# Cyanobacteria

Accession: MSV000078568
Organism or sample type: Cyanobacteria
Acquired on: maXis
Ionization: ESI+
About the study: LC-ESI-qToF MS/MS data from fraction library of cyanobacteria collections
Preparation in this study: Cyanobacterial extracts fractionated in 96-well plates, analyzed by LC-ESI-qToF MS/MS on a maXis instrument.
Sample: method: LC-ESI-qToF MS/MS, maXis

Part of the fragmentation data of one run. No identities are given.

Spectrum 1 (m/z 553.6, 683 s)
227.0 | 3
441.2 | 11
442.2 | 4
492.5 | 5
493.6 | 3
497.3 | 100
498.3 | 28
499.3 | 7
508.5 | 2
550.6 | 8
551.0 | 2
551.4 | 7
551.6 | 2
551.6 | 5
553.4 | 6
553.4 | 4
553.6 | 4
553.9 | 6

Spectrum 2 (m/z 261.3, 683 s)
108.0 | 7
134.0 | 6
153.6 | 7
221.2 | 7
259.0 | 6
259.1 | 7
259.3 | 6
261.0 | 7
261.1 | 100
261.2 | 8

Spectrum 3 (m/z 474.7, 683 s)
130.0 | 11
200.9 | 20
251.0 | 13
274.1 | 10
307.1 | 11
307.1 | 13
320.9 | 10
353.6 | 11
363.2 | 11
364.2 | 12
364.4 | 11
384.4 | 12
433.3 | 10
434.9 | 12
472.1 | 10
472.2 | 12
474.3 | 10
474.5 | 100

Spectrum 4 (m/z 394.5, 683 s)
108.7 | 6
117.9 | 6
134.1 | 7
157.5 | 7
159.0 | 20
191.0 | 8
203.1 | 6
226.9 | 24
235.1 | 6
317.4 | 6
322.3 | 12
357.1 | 7
370.8 | 6
392.2 | 6
394.3 | 6
394.3 | 100
394.4 | 6
394.5 | 7

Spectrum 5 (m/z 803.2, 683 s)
146.1 | 14
154.0 | 10
159.0 | 21
227.0 | 100
228.0 | 16
247.1 | 11
289.1 | 12
294.9 | 15
362.9 | 36
430.9 | 24
470.9 | 11
498.9 | 22
566.9 | 12
634.9 | 14
702.9 | 10
801.6 | 12
801.7 | 11
803.6 | 14

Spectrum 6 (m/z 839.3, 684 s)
159.0 | 25
226.9 | 100
228.0 | 11
266.0 | 9
362.9 | 16
430.9 | 21
554.8 | 9
566.9 | 69
634.9 | 29
702.1 | 12
702.9 | 39
703.9 | 15
765.1 | 9
770.9 | 12
837.6 | 10
837.6 | 10
837.7 | 10
839.6 | 12

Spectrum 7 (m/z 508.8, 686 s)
48.9 | 4
226.9 | 6
256.3 | 3
270.3 | 3
301.9 | 3
371.2 | 4
441.3 | 5
452.5 | 3
469.3 | 4
474.3 | 4
477.7 | 3
493.4 | 3
506.3 | 3
506.5 | 3
507.1 | 3
507.3 | 11
508.6 | 100
508.7 | 3

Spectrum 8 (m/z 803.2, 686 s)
146.1 | 11
159.0 | 13
201.0 | 11
226.9 | 100
232.9 | 10
310.9 | 13
313.2 | 13
329.2 | 10
362.9 | 39
418.0 | 30
430.9 | 52
468.9 | 11
498.9 | 30
513.0 | 11
566.9 | 26
583.3 | 10
634.9 | 11
801.5 | 23

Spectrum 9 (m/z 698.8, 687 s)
106.2 | 7
159.0 | 12
160.0 | 7
207.1 | 7
226.9 | 100
227.0 | 7
362.9 | 19
427.9 | 7
430.9 | 52
498.9 | 9
566.9 | 33
634.9 | 7
669.5 | 10
670.0 | 8
695.5 | 7
695.6 | 7
698.5 | 10
699.0 | 10

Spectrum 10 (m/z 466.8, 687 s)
124.1 | 4
159.0 | 6
242.3 | 11
251.1 | 4
269.9 | 5
337.2 | 4
375.2 | 4
381.2 | 5
398.3 | 4
401.2 | 3
463.1 | 4
463.3 | 4
464.3 | 6
464.5 | 6
466.5 | 100
466.8 | 10

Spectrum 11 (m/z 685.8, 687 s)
159.0 | 18
176.1 | 6
201.0 | 6
226.9 | 17
287.0 | 7
354.3 | 7
362.9 | 10
363.9 | 8
411.0 | 7
411.0 | 7
488.8 | 6
490.0 | 8
666.5 | 7
673.9 | 7
681.5 | 7
682.7 | 8
683.4 | 26
685.4 | 100

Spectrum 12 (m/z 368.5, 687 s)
92.4 | 9
159.0 | 8
159.3 | 8
185.9 | 8
218.9 | 8
249.3 | 8
268.3 | 8
277.2 | 8
278.8 | 8
282.3 | 54
283.3 | 22
298.3 | 8
308.3 | 16
326.3 | 56
327.3 | 13
368.3 | 100
368.4 | 21
368.6 | 10

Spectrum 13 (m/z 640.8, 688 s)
54.6 | 11
159.0 | 9
201.0 | 10
227.0 | 23
283.3 | 8
311.3 | 9
321.2 | 8
403.2 | 9
514.5 | 9
522.1 | 9
534.6 | 8
542.6 | 9
638.3 | 10
638.4 | 10
639.0 | 9
640.4 | 100
640.6 | 13
640.9 | 55

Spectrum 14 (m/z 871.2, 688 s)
159.0 | 19
161.0 | 8
227.0 | 100
229.0 | 8
362.9 | 15
421.8 | 8
430.9 | 30
498.9 | 12
532.3 | 9
566.9 | 22
592.3 | 12
593.3 | 16
634.9 | 13
702.9 | 11
770.9 | 8
867.3 | 9
867.6 | 15
871.6 | 18

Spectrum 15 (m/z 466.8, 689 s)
181.9 | 3
191.2 | 4
226.9 | 4
242.3 | 7
266.0 | 4
372.4 | 4
385.2 | 3
399.2 | 3
405.2 | 4
463.3 | 4
463.8 | 2
464.5 | 7
464.8 | 3
466.4 | 3
466.5 | 2
466.5 | 100
466.8 | 9
467.1 | 4

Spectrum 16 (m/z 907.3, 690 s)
159.0 | 10
226.9 | 100
228.0 | 13
362.9 | 30
363.9 | 12
430.9 | 24
498.9 | 15
537.2 | 14
538.3 | 13
555.2 | 13
565.2 | 10
631.3 | 10
634.9 | 21
702.9 | 14
770.9 | 19
771.8 | 10
903.6 | 28
904.6 | 18

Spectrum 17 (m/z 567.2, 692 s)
58.2 | 10
150.9 | 10
159.0 | 40
160.0 | 9
182.6 | 10
226.9 | 100
228.2 | 9
254.3 | 9
268.7 | 11
284.3 | 12
294.9 | 32
362.9 | 90
430.9 | 27
498.9 | 14
504.3 | 9
564.6 | 9
565.4 | 10
565.6 | 9

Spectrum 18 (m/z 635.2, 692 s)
78.5 | 7
104.1 | 8
159.0 | 65
171.7 | 7
212.3 | 8
226.9 | 7
226.9 | 100
298.9 | 7
346.4 | 7
353.8 | 7
362.9 | 43
363.9 | 9
430.9 | 59
477.3 | 9
498.9 | 12
536.6 | 9
566.9 | 11
633.4 | 13

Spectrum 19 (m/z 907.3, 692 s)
159.0 | 21
227.0 | 100
228.0 | 10
233.5 | 8
362.9 | 27
430.9 | 24
498.9 | 26
537.2 | 13
565.2 | 9
581.2 | 19
626.3 | 10
631.3 | 10
634.9 | 21
702.9 | 19
770.9 | 18
809.6 | 9
838.8 | 9
904.6 | 20

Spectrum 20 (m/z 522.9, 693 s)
135.0 | 2
184.9 | 5
227.0 | 4
320.9 | 2
370.5 | 3
388.9 | 5
403.2 | 2
412.3 | 2
457.3 | 2
464.5 | 2
485.3 | 2
488.3 | 2
520.3 | 3
520.6 | 13
520.8 | 4
522.6 | 100
522.7 | 5
522.8 | 3

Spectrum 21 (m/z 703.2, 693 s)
91.0 | 11
158.6 | 10
159.0 | 62
200.9 | 9
226.9 | 100
228.0 | 9
295.0 | 9
362.9 | 25
430.9 | 83
432.9 | 13
436.3 | 10
498.9 | 30
566.9 | 26
634.9 | 11
699.0 | 10
699.0 | 9
699.5 | 10
702.8 | 12

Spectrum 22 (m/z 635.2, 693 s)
159.0 | 37
226.9 | 100
228.0 | 18
254.3 | 12
283.3 | 7
294.9 | 14
299.2 | 9
362.9 | 85
363.9 | 9
430.9 | 52
431.9 | 12
498.9 | 22
498.9 | 8
566.9 | 9
598.9 | 9
604.4 | 8
633.4 | 22
633.5 | 9

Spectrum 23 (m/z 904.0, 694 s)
159.0 | 14
226.9 | 100
362.9 | 17
430.9 | 18
498.9 | 20
538.3 | 10
563.3 | 10
565.2 | 9
566.2 | 10
605.3 | 10
607.3 | 11
624.3 | 10
625.3 | 15
631.2 | 10
634.9 | 34
702.9 | 19
770.8 | 24
901.6 | 14

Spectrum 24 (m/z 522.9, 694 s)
135.1 | 4
184.9 | 4
199.2 | 3
200.2 | 2
226.9 | 4
270.3 | 4
283.3 | 3
320.9 | 3
330.8 | 3
362.9 | 2
388.8 | 3
403.4 | 2
520.6 | 10
521.0 | 2
521.2 | 2
521.2 | 3
521.4 | 2
522.6 | 100

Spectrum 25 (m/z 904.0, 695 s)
159.0 | 14
206.6 | 9
226.9 | 100
228.0 | 10
294.9 | 12
362.9 | 35
430.9 | 21
498.9 | 19
538.3 | 10
566.9 | 15
581.2 | 10
591.3 | 10
625.3 | 12
626.3 | 12
634.9 | 26
702.9 | 14
770.9 | 28
901.6 | 21

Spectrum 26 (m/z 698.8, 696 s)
159.0 | 13
226.9 | 100
227.0 | 10
294.9 | 20
295.0 | 8
312.3 | 10
362.9 | 23
371.2 | 10
375.2 | 8
389.3 | 8
430.9 | 52
498.9 | 20
566.9 | 43
634.9 | 22
666.9 | 9
696.6 | 12
698.5 | 42
699.0 | 44

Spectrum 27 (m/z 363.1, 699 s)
46.0 | 4
82.5 | 4
82.5 | 4
104.0 | 5
109.1 | 6
159.0 | 57
170.9 | 4
183.2 | 5
184.9 | 5
193.2 | 6
209.0 | 5
226.9 | 100
228.0 | 5
252.9 | 5
360.3 | 9
361.1 | 8
361.2 | 7
363.3 | 8

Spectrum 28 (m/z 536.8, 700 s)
133.0 | 7
143.9 | 6
161.1 | 6
214.2 | 5
225.2 | 8
226.9 | 7
269.0 | 6
284.3 | 35
286.3 | 5
401.9 | 6
402.8 | 6
438.5 | 6
451.8 | 6
489.8 | 7
492.6 | 8
518.5 | 6
534.6 | 6
536.6 | 100

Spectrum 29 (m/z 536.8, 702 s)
130.0 | 6
201.0 | 7
215.2 | 7
226.9 | 7
227.0 | 6
228.0 | 14
254.3 | 6
282.3 | 6
282.3 | 6
283.6 | 8
284.3 | 15
284.8 | 6
289.8 | 7
326.3 | 6
379.2 | 9
506.6 | 6
534.3 | 8
536.6 | 100

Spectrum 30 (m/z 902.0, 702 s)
159.0 | 19
226.9 | 100
430.9 | 26
531.2 | 16
537.2 | 19
563.3 | 15
564.3 | 26
565.2 | 15
566.9 | 25
591.3 | 47
592.3 | 14
623.3 | 18
624.3 | 15
625.3 | 20
634.9 | 16
702.9 | 17
770.9 | 16
885.5 | 14

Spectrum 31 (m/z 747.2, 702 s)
159.0 | 12
174.9 | 19
189.1 | 11
227.0 | 12
252.9 | 12
336.9 | 14
380.9 | 12
430.9 | 11
456.8 | 14
494.6 | 23
648.1 | 12
702.9 | 13
709.4 | 26
710.4 | 16
711.4 | 20
744.8 | 11
746.8 | 100
747.6 | 16

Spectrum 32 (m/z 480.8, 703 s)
106.6 | 4
146.1 | 4
149.0 | 5
242.3 | 4
242.9 | 5
253.2 | 4
256.3 | 5
263.9 | 4
269.2 | 5
270.3 | 5
282.4 | 4
338.4 | 4
401.1 | 5
412.2 | 4
441.2 | 4
477.3 | 4
480.4 | 4
480.5 | 100

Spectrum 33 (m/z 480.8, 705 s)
46.5 | 9
228.3 | 10
245.0 | 7
254.3 | 9
256.3 | 7
259.3 | 7
327.0 | 7
329.0 | 7
335.4 | 8
411.5 | 11
441.3 | 12
465.1 | 7
465.4 | 8
477.5 | 7
478.2 | 7
478.2 | 7
480.5 | 100
481.2 | 7

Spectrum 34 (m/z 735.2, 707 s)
98.1 | 12
159.0 | 38
226.9 | 100
277.2 | 9
362.9 | 36
414.1 | 9
430.9 | 44
447.9 | 10
495.6 | 10
498.9 | 10
566.9 | 10
698.5 | 25
699.0 | 10
699.5 | 14
700.0 | 11
732.8 | 13
735.5 | 27
735.5 | 28

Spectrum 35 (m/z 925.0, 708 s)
137.5 | 7
226.9 | 38
261.1 | 7
362.9 | 9
378.9 | 7
537.2 | 100
538.2 | 35
539.2 | 19
581.2 | 7
613.2 | 56
614.2 | 26
615.2 | 11
645.3 | 41
646.3 | 22
855.8 | 8
922.0 | 20
923.0 | 13
923.4 | 9

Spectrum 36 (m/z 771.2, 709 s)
100.7 | 6
159.0 | 21
189.0 | 6
227.0 | 100
228.0 | 8
263.1 | 8
362.9 | 52
430.9 | 52
498.9 | 61
499.9 | 7
566.9 | 39
567.9 | 6
634.9 | 39
702.9 | 16
768.5 | 6
770.9 | 13
771.5 | 14
771.6 | 8

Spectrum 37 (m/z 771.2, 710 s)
45.6 | 5
159.0 | 22
226.9 | 100
227.9 | 8
362.9 | 35
430.9 | 54
431.9 | 6
498.9 | 58
499.9 | 8
566.9 | 35
567.9 | 10
634.9 | 26
701.4 | 6
702.9 | 10
703.9 | 5
725.5 | 6
769.5 | 9
771.5 | 13

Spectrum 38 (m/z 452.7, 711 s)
159.0 | 7
226.9 | 8
228.3 | 6
234.3 | 6
239.8 | 6
259.0 | 8
261.0 | 7
313.1 | 8
353.1 | 7
382.3 | 9
383.3 | 7
387.2 | 9
394.5 | 6
440.3 | 6
450.4 | 8
451.1 | 7
452.5 | 100

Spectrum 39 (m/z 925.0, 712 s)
226.9 | 15
242.9 | 6
362.9 | 4
430.9 | 9
537.2 | 100
538.2 | 44
539.2 | 10
540.2 | 6
566.9 | 6
581.2 | 6
613.2 | 36
614.2 | 19
615.2 | 9
645.3 | 30
646.3 | 13
647.3 | 11
922.0 | 12
923.0 | 6

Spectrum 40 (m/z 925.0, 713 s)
159.0 | 5
200.9 | 4
226.9 | 18
240.2 | 4
362.9 | 7
430.9 | 7
537.2 | 100
537.3 | 4
538.2 | 44
539.2 | 11
566.9 | 4
569.2 | 4
613.2 | 42
614.2 | 26
645.3 | 34
646.3 | 17
647.3 | 5
922.0 | 14

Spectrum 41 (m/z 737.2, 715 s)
159.0 | 31
203.0 | 9
212.8 | 11
227.0 | 100
228.0 | 12
253.5 | 12
294.9 | 13
362.9 | 22
363.9 | 13
404.9 | 9
430.9 | 38
431.9 | 9
498.9 | 11
566.9 | 13
735.5 | 27
735.6 | 12
737.5 | 14
737.5 | 13

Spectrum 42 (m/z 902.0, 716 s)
159.0 | 14
227.0 | 53
430.9 | 21
498.9 | 22
531.2 | 24
559.2 | 21
563.3 | 51
564.3 | 13
566.9 | 21
591.3 | 100
592.3 | 51
593.3 | 16
622.3 | 16
623.3 | 43
624.3 | 21
634.9 | 12
702.9 | 22
770.9 | 26

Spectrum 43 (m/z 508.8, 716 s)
123.1 | 2
135.0 | 2
149.1 | 2
200.5 | 2
226.9 | 2
242.3 | 2
243.3 | 3
256.3 | 6
271.3 | 2
284.3 | 5
298.3 | 2
331.7 | 2
354.4 | 3
366.3 | 2
454.5 | 3
507.0 | 2
508.5 | 100
508.6 | 57

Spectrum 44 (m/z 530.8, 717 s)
159.0 | 9
226.9 | 20
259.1 | 3
297.2 | 4
323.8 | 3
326.9 | 3
339.2 | 4
344.9 | 3
362.9 | 3
430.9 | 5
447.2 | 3
463.2 | 4
496.3 | 3
506.2 | 3
528.3 | 5
528.6 | 5
530.4 | 4
530.5 | 100

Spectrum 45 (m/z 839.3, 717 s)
159.0 | 45
201.0 | 11
226.9 | 100
294.9 | 17
337.1 | 7
362.9 | 29
364.9 | 7
424.9 | 7
430.9 | 35
431.9 | 10
455.6 | 7
498.9 | 13
566.9 | 37
634.9 | 23
702.9 | 23
769.6 | 9
770.8 | 18
770.9 | 9

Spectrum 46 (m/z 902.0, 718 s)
159.0 | 11
226.9 | 40
362.9 | 10
430.9 | 14
531.2 | 13
559.2 | 28
560.2 | 14
563.3 | 32
564.3 | 23
566.9 | 18
591.3 | 100
592.3 | 37
622.3 | 10
623.3 | 43
624.3 | 15
634.9 | 21
702.9 | 12
869.6 | 14

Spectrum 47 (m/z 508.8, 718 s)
135.1 | 2
146.1 | 2
155.2 | 2
228.0 | 2
254.2 | 2
256.3 | 9
257.3 | 2
284.3 | 2
285.3 | 2
310.2 | 2
371.2 | 2
378.2 | 2
439.1 | 3
505.8 | 2
506.5 | 3
506.6 | 2
508.4 | 2
508.5 | 100

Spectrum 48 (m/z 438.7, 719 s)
159.0 | 2
165.1 | 2
185.9 | 2
226.9 | 2
240.3 | 2
244.9 | 2
284.9 | 2
321.9 | 2
339.1 | 2
357.0 | 2
359.2 | 2
362.9 | 2
369.0 | 2
371.2 | 6
372.2 | 4
393.1 | 2
423.2 | 2
438.5 | 100

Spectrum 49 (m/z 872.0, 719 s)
227.0 | 75
294.9 | 12
301.2 | 9
365.1 | 9
430.9 | 14
430.9 | 9
478.2 | 9
498.9 | 28
533.3 | 23
534.3 | 12
535.3 | 11
566.9 | 40
592.3 | 33
593.3 | 100
594.3 | 35
634.9 | 10
702.9 | 10
702.9 | 10

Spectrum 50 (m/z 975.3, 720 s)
74.6 | 10
131.2 | 9
159.0 | 26
226.9 | 100
294.9 | 9
362.9 | 37
430.9 | 59
548.3 | 14
566.9 | 19
675.4 | 10
692.3 | 9
693.3 | 17
702.9 | 23
770.9 | 21
838.8 | 20
906.8 | 9
906.8 | 10
971.7 | 14

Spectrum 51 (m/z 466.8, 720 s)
128.9 | 7
159.0 | 12
175.0 | 7
186.1 | 8
214.2 | 9
226.9 | 11
228.9 | 7
242.3 | 12
265.8 | 8
313.2 | 7
356.3 | 7
427.2 | 7
451.0 | 8
463.3 | 11
463.8 | 7
466.5 | 100
466.8 | 6
467.0 | 7

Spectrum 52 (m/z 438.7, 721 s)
159.0 | 2
212.2 | 2
214.3 | 4
216.9 | 2
226.9 | 3
227.0 | 2
250.1 | 2
304.2 | 3
306.7 | 2
312.1 | 2
371.2 | 4
372.2 | 5
387.1 | 3
405.5 | 2
406.2 | 3
437.1 | 2
438.5 | 100
438.8 | 2

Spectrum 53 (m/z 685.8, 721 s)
117.1 | 7
151.1 | 7
223.1 | 7
227.0 | 19
271.4 | 9
272.7 | 9
273.1 | 7
275.2 | 8
312.0 | 7
320.9 | 7
362.9 | 9
379.9 | 11
485.0 | 8
495.6 | 7
498.9 | 7
652.4 | 10
683.4 | 22
685.4 | 100

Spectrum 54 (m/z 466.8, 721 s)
106.4 | 10
159.0 | 15
206.1 | 8
219.1 | 8
227.0 | 8
254.3 | 9
266.0 | 12
318.6 | 8
352.8 | 8
384.0 | 7
402.3 | 8
424.3 | 7
447.3 | 7
463.8 | 12
464.3 | 8
465.2 | 15
466.5 | 100
466.8 | 12

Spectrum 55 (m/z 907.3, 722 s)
159.0 | 24
227.0 | 100
228.0 | 10
294.9 | 19
362.9 | 29
430.9 | 35
498.9 | 26
564.3 | 16
566.9 | 15
591.3 | 11
592.3 | 25
593.3 | 20
634.9 | 18
702.9 | 26
770.8 | 22
838.8 | 12
902.6 | 17
903.6 | 36

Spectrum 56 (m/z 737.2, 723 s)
112.6 | 11
159.0 | 13
164.1 | 10
226.9 | 100
227.9 | 16
362.9 | 42
402.9 | 11
428.9 | 12
430.9 | 41
432.0 | 10
468.0 | 10
498.9 | 24
566.9 | 11
634.9 | 10
733.5 | 10
734.6 | 12
735.5 | 36
735.5 | 18

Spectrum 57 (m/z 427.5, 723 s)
91.2 | 9
158.8 | 6
159.0 | 19
226.9 | 100
259.1 | 6
263.1 | 9
289.2 | 8
294.9 | 7
296.3 | 7
357.2 | 9
359.2 | 8
362.9 | 17
381.3 | 7
383.3 | 7
425.2 | 7
425.3 | 13
427.2 | 6
427.3 | 16

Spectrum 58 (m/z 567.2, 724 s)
159.0 | 34
177.6 | 7
226.9 | 100
228.0 | 7
267.3 | 7
281.3 | 7
284.3 | 7
294.9 | 29
350.2 | 6
362.9 | 85
363.9 | 8
364.9 | 6
430.9 | 65
431.9 | 10
523.6 | 6
530.5 | 11
532.9 | 7
565.6 | 9

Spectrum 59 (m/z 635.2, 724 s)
64.2 | 11
91.0 | 14
159.0 | 44
160.0 | 18
227.0 | 100
227.9 | 14
270.2 | 12
362.9 | 79
363.9 | 13
430.9 | 90
431.9 | 13
493.1 | 11
498.9 | 20
536.6 | 11
566.9 | 12
631.5 | 10
633.4 | 22
634.9 | 11

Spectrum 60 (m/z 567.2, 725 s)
159.0 | 28
226.9 | 100
227.9 | 6
247.2 | 4
294.9 | 30
362.9 | 83
363.9 | 6
364.9 | 5
390.9 | 4
430.8 | 5
430.9 | 70
431.9 | 11
530.5 | 11
533.4 | 5
550.6 | 5
563.9 | 4
564.6 | 9
565.6 | 8

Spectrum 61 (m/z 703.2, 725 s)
159.0 | 46
160.0 | 7
197.1 | 7
226.9 | 85
228.0 | 7
231.1 | 8
294.9 | 10
362.9 | 37
363.9 | 14
430.9 | 100
431.9 | 11
494.6 | 9
498.9 | 31
566.9 | 21
699.5 | 9
700.7 | 8
701.4 | 9
701.5 | 9

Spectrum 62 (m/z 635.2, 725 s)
159.0 | 33
162.9 | 10
226.9 | 100
227.1 | 8
227.9 | 8
276.0 | 8
312.3 | 9
362.9 | 85
363.0 | 13
430.9 | 42
431.9 | 14
432.9 | 8
498.9 | 16
499.9 | 8
537.6 | 8
566.9 | 9
633.4 | 19
634.9 | 8

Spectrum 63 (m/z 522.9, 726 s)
164.9 | 4
173.1 | 4
177.0 | 4
184.9 | 8
185.9 | 4
215.1 | 4
257.3 | 4
268.3 | 4
268.9 | 4
270.3 | 7
298.3 | 5
298.3 | 4
455.3 | 4
475.3 | 4
480.0 | 5
520.3 | 4
520.6 | 6
522.6 | 100

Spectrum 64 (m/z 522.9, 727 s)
128.0 | 2
159.0 | 2
184.9 | 3
201.6 | 3
203.0 | 2
226.9 | 3
227.0 | 2
258.3 | 2
259.1 | 2
270.3 | 4
290.2 | 2
315.2 | 2
388.8 | 4
416.0 | 2
454.8 | 3
464.5 | 5
520.6 | 14
522.6 | 100

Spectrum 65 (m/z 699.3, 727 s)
67.9 | 8
159.0 | 10
224.7 | 6
227.0 | 100
227.9 | 11
253.1 | 8
294.9 | 8
303.2 | 7
362.9 | 25
425.1 | 7
430.9 | 43
431.9 | 14
498.9 | 14
566.9 | 54
634.9 | 17
697.5 | 6
699.0 | 33
699.5 | 10

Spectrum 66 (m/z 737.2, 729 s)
159.0 | 17
226.9 | 100
228.0 | 7
295.2 | 9
336.0 | 7
362.9 | 10
363.9 | 7
430.9 | 33
431.9 | 9
498.9 | 9
499.9 | 7
566.9 | 9
634.9 | 8
635.9 | 7
734.6 | 9
735.5 | 9
737.5 | 8
737.5 | 9

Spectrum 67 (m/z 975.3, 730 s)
141.0 | 12
159.0 | 16
226.9 | 100
294.9 | 23
362.9 | 79
366.9 | 11
382.4 | 12
392.7 | 11
430.9 | 31
498.9 | 23
566.9 | 30
634.9 | 15
702.9 | 22
770.8 | 16
838.8 | 26
873.3 | 11
906.8 | 23
940.9 | 11

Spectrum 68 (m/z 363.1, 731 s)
122.1 | 3
123.1 | 5
142.5 | 3
159.0 | 76
160.0 | 7
186.7 | 3
226.9 | 100
228.0 | 6
244.9 | 3
265.2 | 3
276.2 | 3
317.2 | 3
361.2 | 11
361.2 | 10
361.3 | 3
361.3 | 4
363.2 | 8
363.2 | 7

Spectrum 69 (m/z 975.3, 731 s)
159.0 | 11
226.9 | 100
264.2 | 9
294.9 | 12
298.0 | 8
362.9 | 33
363.9 | 11
430.9 | 33
498.9 | 14
566.9 | 13
634.9 | 10
647.8 | 7
692.4 | 7
702.9 | 46
770.9 | 16
838.8 | 14
971.7 | 20
972.7 | 8

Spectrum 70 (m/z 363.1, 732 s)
47.2 | 6
91.0 | 6
159.0 | 79
160.0 | 6
182.9 | 6
217.0 | 5
226.9 | 100
228.0 | 6
235.0 | 6
252.9 | 5
264.2 | 6
294.9 | 5
295.1 | 6
305.2 | 7
361.1 | 6
361.2 | 9
363.2 | 10
363.2 | 7

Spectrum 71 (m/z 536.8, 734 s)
130.0 | 10
146.3 | 9
168.2 | 11
227.0 | 9
242.3 | 10
248.9 | 9
254.3 | 12
266.0 | 12
284.3 | 16
420.7 | 10
436.5 | 9
489.8 | 17
494.5 | 11
518.5 | 12
533.4 | 11
534.6 | 22
536.6 | 100
537.2 | 10

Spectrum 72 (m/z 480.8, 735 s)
184.2 | 8
214.2 | 7
229.3 | 8
230.1 | 6
238.3 | 8
254.3 | 9
256.3 | 8
277.1 | 7
284.3 | 6
310.5 | 7
413.2 | 6
436.4 | 8
447.1 | 8
473.1 | 6
477.5 | 6
480.4 | 7
480.5 | 100
480.7 | 6

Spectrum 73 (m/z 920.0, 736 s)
201.0 | 3
226.9 | 5
362.9 | 3
378.9 | 2
537.2 | 100
538.2 | 25
539.2 | 5
569.2 | 5
570.3 | 3
580.3 | 3
581.2 | 5
613.2 | 49
614.2 | 20
629.3 | 3
639.3 | 3
645.3 | 84
646.3 | 29
647.3 | 6

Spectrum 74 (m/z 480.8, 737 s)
221.1 | 4
226.9 | 6
230.2 | 8
242.3 | 8
243.9 | 4
253.1 | 5
258.3 | 9
284.3 | 6
324.4 | 7
367.1 | 6
370.2 | 5
395.3 | 5
411.2 | 5
438.5 | 7
440.3 | 6
441.3 | 5
465.6 | 5
480.5 | 100
